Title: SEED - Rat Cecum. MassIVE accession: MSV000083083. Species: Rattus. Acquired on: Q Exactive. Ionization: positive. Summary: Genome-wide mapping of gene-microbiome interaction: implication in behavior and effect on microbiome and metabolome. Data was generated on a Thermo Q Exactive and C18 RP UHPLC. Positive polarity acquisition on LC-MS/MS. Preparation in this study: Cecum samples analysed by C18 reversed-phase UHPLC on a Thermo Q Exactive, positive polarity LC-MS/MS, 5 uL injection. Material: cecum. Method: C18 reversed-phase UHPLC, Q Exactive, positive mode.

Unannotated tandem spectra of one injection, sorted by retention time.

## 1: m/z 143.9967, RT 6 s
84.960,999
97.008,90
102.013,29
102.948,23
102.970,160
120.023,317
120.981,24
121.966,83
122.019,413
125.964,22

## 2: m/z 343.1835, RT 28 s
70.065,68
73.040,22
84.081,41
124.099,33
129.103,34
166.062,42
217.815,27
225.120,31
298.319,27
320.318,30
343.185,999

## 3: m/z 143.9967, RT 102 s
78.997,38
84.960,999
97.008,114
102.013,35
102.970,178
120.024,446
120.981,42
121.966,40
122.019,567

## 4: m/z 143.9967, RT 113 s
78.997,33
84.960,999
97.008,132
102.013,23
102.970,160
120.023,445
120.981,57
121.966,93
122.019,499

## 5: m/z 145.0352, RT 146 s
84.960,108
97.008,74
103.956,23
104.008,21
121.966,218
122.019,999
128.049,22

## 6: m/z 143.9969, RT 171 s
60.987,27
62.929,34
78.997,38
84.960,999
97.008,229
98.059,28
102.012,27
102.970,188
103.055,22
103.955,29
120.024,709
120.965,29
120.981,32
121.966,301
122.019,940

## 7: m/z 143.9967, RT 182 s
60.958,25
60.987,27
78.997,100
84.960,878
88.024,27
97.007,277
102.013,79
102.970,144
103.054,48
103.956,39
104.009,29
120.023,746
120.980,25
121.966,312
122.019,999

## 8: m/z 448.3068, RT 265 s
54.075,25
56.894,30
110.027,124
136.833,32
165.033,35
208.842,37
257.035,28
277.292,30
448.307,999

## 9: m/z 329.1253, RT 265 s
93.095,66
107.049,72
146.016,75
255.211,109
329.126,999

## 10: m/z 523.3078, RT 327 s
53.059,30
90.005,34
175.149,41
189.164,49
269.879,37
305.934,37
432.808,54
481.327,373
482.334,218
483.344,999

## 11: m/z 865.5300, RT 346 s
80.948,999
357.277,26
437.264,124
473.238,266
575.466,25
758.330,25
775.465,22
836.440,20

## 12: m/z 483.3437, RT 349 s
96.859,11
184.073,141
260.103,16
331.725,13
483.344,999

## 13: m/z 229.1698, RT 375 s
82.902,36
107.970,40
155.011,147
229.170,999

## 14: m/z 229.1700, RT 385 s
89.056,28
229.171,999

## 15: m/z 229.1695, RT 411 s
155.010,31
229.170,999

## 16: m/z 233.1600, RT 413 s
146.145,395
148.112,697
162.128,831
174.128,999
193.236,447
217.159,493

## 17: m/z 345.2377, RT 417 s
60.045,91
81.070,44
106.010,51
248.106,48
266.284,103
326.304,101
345.238,999

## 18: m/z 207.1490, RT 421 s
59.009,31
62.008,35
74.962,40
84.960,999
102.970,145
115.964,487
125.986,159
133.975,131
143.997,264
148.112,150
162.989,37
184.005,34
207.149,567

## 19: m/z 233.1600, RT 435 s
162.129,263
168.946,283
174.127,999
190.158,236
203.813,233

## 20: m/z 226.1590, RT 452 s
58.999,44
60.028,41
69.070,61
71.902,43
90.977,299
97.862,49
226.160,999

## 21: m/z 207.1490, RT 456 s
84.960,441
115.964,999
125.987,64
133.974,296
143.997,150
148.113,186
149.060,39
151.039,32
162.128,45
165.991,59
166.098,34
181.223,32
184.002,64
188.144,32
190.098,31
207.150,741

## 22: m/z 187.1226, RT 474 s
57.996,8
62.902,10
88.021,70
104.002,9
115.143,8
122.964,59
125.058,9
167.120,11
187.123,999

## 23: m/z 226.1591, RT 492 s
55.055,52
90.977,307
117.020,35
226.159,999

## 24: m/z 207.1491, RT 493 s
84.960,63
108.081,26
115.964,999
116.972,36
133.974,235
148.112,173
149.060,29
162.127,27
165.115,29
165.991,40
166.095,21
184.001,120
190.097,22
207.149,682

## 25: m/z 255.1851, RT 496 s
129.082,44
255.185,999

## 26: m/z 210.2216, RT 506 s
88.968,55
117.959,50
119.957,198
128.951,912
146.961,538
164.967,53
166.856,57
210.221,999

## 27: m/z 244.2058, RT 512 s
226.280,75
244.208,999

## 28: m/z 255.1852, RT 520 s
203.910,30
234.019,30
243.946,33
255.186,999

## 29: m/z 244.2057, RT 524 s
95.918,66
130.830,67
244.208,999

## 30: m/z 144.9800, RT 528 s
62.929,195
103.955,135
121.966,999
144.982,38

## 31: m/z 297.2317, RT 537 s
87.977,108
92.865,77
175.058,68
233.900,171
297.231,999

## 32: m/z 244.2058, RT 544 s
116.972,63
148.929,58
244.208,999

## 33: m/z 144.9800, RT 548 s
62.929,194
103.955,135
121.966,999
144.982,49

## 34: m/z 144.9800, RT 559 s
62.929,170
103.956,129
120.965,22
121.966,999
144.982,42

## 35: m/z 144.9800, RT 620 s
62.929,205
103.955,146
120.965,24
121.966,999
144.982,30

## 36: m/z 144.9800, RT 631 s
62.929,163
103.955,117
121.966,999

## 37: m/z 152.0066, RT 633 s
88.004,999
97.010,786
111.020,228
111.056,136

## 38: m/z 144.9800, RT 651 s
62.929,205
103.956,157
121.966,999
144.983,37

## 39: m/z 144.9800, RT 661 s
62.929,190
103.956,139
121.966,999

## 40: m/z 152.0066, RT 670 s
50.033,83
88.004,999
97.009,630
98.008,130
100.014,105
109.019,78
109.858,65
115.964,114
